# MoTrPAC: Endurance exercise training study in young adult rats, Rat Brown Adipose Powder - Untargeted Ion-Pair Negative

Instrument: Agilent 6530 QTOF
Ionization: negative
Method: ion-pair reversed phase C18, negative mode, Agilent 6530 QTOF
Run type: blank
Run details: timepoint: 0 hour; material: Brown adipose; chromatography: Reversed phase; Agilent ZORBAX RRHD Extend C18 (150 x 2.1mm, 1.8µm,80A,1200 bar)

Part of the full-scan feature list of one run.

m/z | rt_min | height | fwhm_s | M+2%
891.058 | 13.49 | 1.7e3 | 22 | -
867.066 | 13.49 | 1.6e3 | 10 | -
715.038 | 13.51 | 4.8e3 | 33 | -
579.023 | 13.51 | 4.3e3 | 19 | -
571.018 | 13.51 | 4.3e3 | 16 | -
749.048 | 13.51 | 3.8e3 | 52 | -
785.049 | 13.51 | 3.3e3 | 47 | -
692.046 | 13.51 | 2.9e3 | 49 | -
640.039 | 13.51 | 2.6e3 | 26 | -
843.059 | 13.51 | 2.6e3 | 17 | -
829.058 | 13.51 | 2.3e3 | 19 | -
423.003 | 13.51 | 2.1e3 | 10 | -
576.025 | 13.51 | 2.1e3 | 16 | -
590.032 | 13.51 | 2.1e3 | 12 | -
861.055 | 13.51 | 1.8e3 | 31 | -
773.046 | 13.53 | 4.3e3 | 48 | -
591.018 | 13.53 | 4.1e3 | 18 | -
699.037 | 13.53 | 4.1e3 | 39 | -
589.019 | 13.53 | 3.7e3 | 22 | -
823.049 | 13.53 | 3.1e3 | 26 | -
628.035 | 13.53 | 3.0e3 | 53 | -
616.027 | 13.53 | 2.9e3 | 21 | -
680.037 | 13.53 | 2.8e3 | 40 | -
790.050 | 13.53 | 2.7e3 | 31 | -
688.044 | 13.53 | 2.7e3 | 38 | -
754.052 | 13.53 | 2.5e3 | 40 | -
770.049 | 13.53 | 2.3e3 | 7 | -
782.055 | 13.53 | 2.3e3 | 37 | -
578.027 | 13.53 | 2.2e3 | 20 | -
887.062 | 13.53 | 2.1e3 | 28 | -
538.011 | 13.53 | 2.0e3 | 12 | -
701.036 | 13.54 | 4.8e3 | 59 | -
757.041 | 13.54 | 4.4e3 | 43 | -
719.039 | 13.54 | 4.3e3 | 19 | -
641.030 | 13.54 | 4.1e3 | 22 | -
803.050 | 13.54 | 3.2e3 | 25 | -
662.036 | 13.54 | 3.2e3 | 49 | -
748.051 | 13.54 | 3.0e3 | 29 | -
676.042 | 13.54 | 2.9e3 | 32 | -
752.053 | 13.54 | 2.9e3 | 39 | -
